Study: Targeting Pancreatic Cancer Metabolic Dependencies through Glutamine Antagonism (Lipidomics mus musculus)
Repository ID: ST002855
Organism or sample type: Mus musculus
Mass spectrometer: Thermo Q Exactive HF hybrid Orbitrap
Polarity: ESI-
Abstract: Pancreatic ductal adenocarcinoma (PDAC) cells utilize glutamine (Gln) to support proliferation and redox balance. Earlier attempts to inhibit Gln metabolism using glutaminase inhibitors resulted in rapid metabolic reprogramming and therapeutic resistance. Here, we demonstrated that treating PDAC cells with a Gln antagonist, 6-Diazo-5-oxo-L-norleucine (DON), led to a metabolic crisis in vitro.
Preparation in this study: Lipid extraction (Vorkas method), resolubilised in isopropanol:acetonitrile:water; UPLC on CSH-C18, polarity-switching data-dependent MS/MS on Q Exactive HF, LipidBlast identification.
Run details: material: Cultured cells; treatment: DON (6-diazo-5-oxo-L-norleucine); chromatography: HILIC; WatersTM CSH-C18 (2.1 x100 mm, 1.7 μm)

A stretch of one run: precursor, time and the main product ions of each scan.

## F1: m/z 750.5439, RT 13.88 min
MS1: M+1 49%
750.5428=9999 629.8421=958 577.1882=839 303.2348=1203 290.3249=861 281.0859=713 221.8464=854 219.9291=845 120.1227=762 78.9577=1065

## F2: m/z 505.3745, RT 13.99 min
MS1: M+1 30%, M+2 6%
445.3530=851 303.8516=716 219.1567=769 93.0062=959 75.9042=594 59.0125=9999 53.9877=590

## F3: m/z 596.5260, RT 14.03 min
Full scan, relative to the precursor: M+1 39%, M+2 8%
536.5037=9999 301.3460=1134 292.1906=1066 280.2650=2173 237.2229=1323 236.1135=1147 224.8183=980 199.0349=885 87.1172=870 59.0126=4516

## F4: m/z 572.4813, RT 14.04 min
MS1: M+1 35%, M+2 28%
572.4830=9999 503.2177=1429 236.9619=1448 202.8913=1355 109.9076=1245 89.0887=1218

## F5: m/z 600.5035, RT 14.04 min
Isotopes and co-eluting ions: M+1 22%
408.6589=458 316.9781=512 303.8521=574 207.2219=446 179.9709=408 61.9870=9999

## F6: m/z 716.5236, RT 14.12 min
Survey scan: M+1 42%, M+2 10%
716.5221=9999 435.6657=851 284.2311=875 281.2480=5790 255.2328=2514 253.2173=1952 78.9575=1113

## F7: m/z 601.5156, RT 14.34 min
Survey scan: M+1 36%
303.8599=420 253.9097=425 233.9005=410 61.9870=9999

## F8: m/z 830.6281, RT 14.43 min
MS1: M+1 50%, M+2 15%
830.6257=6933 756.5956=5068 735.0161=1007 678.8672=1064 477.3949=942 343.2611=1043 303.8140=1565 281.2482=9999 91.9981=926 59.0125=1584

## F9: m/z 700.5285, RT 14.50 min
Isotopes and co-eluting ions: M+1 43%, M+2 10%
700.5259=9965 567.0630=691 346.2818=524 281.2480=9999 251.2992=536 120.1012=502 78.9577=1538 76.9327=593 75.9394=521 61.9196=559

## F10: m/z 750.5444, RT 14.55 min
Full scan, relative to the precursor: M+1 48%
750.5427=9999 471.0943=1573 442.8946=1477 303.8033=1323 303.2323=2983 227.1262=1501 133.9419=1424 78.9576=2054 58.0376=1252

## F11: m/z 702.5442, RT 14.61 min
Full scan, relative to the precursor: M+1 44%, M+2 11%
702.5427=9027 281.2483=9999 255.2330=526 189.2352=515 78.9579=1691 63.9032=580

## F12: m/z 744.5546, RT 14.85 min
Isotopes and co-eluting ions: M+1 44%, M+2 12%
744.5540=9999 283.2632=2964 281.2478=7397 93.0104=669 78.9576=1112

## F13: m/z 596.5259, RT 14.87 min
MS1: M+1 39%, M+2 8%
247.1398=787 133.9381=915 128.9078=915 59.0126=9999

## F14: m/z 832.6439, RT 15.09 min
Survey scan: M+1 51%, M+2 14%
832.6437=7880 758.6046=8207 704.3237=1165 659.0049=1100 609.2656=1152 314.3814=1221 309.2786=1587 281.2481=9999 78.9575=1488 59.0123=2026

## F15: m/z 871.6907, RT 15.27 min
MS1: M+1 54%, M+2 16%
871.6934=4748 797.6561=6279 627.2888=615 493.4221=576 303.8546=1379 292.3481=641 168.0414=2790 78.9577=9999

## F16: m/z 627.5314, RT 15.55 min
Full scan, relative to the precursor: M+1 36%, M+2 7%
617.5296=929 217.0516=842 191.1965=854 171.7900=989 123.0935=771 104.0805=815 93.0117=689 61.9870=9999

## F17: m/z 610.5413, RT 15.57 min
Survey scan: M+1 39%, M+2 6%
304.1096=9735 212.2314=9438 203.9977=8954 95.9243=9999

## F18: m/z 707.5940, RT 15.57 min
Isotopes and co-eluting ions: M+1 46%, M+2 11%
61.9870=9999

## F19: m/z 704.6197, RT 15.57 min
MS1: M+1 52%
644.5972=9999 390.3735=2334 303.8095=724 264.2313=834 235.2043=1005 89.9836=788 59.0127=3664 50.0028=737

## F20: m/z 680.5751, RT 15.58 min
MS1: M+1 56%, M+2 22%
680.5746=9999 392.0976=1455 152.3580=1299 148.5729=1280 116.8143=1631 95.6936=1219 83.4807=1422 78.1656=1178 68.7943=1204 57.3352=1322

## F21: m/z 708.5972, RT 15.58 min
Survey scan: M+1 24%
61.9870=9999

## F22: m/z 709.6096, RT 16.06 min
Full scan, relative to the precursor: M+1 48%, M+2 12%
61.9870=9999

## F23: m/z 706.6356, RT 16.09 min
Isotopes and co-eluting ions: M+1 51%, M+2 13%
646.6166=9999 588.7055=1346 465.1951=1016 436.7275=1078 390.3736=2544 251.2985=1166 183.9174=940 109.9425=903 59.0124=3022

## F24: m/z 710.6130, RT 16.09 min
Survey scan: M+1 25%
332.0884=410 314.3163=422 177.0800=425 147.8861=422 88.0289=408 61.9870=9999

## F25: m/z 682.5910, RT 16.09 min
682.5907=9999 382.6387=1672 224.9226=1534 191.0028=1936 99.7399=1511 97.2593=1448 94.2754=1673

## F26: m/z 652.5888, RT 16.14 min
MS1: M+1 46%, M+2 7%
484.2544=1384 179.9630=1293 98.9161=1367 59.0124=9999

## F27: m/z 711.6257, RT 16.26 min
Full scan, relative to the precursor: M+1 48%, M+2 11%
61.9870=9999

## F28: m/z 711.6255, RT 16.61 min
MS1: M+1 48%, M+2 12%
61.9870=9999

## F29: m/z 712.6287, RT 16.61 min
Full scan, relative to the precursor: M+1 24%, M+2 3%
303.8557=547 61.9870=9999

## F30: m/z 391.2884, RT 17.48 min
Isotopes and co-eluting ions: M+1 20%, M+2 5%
371.0647=446 136.9059=413 59.0125=9999
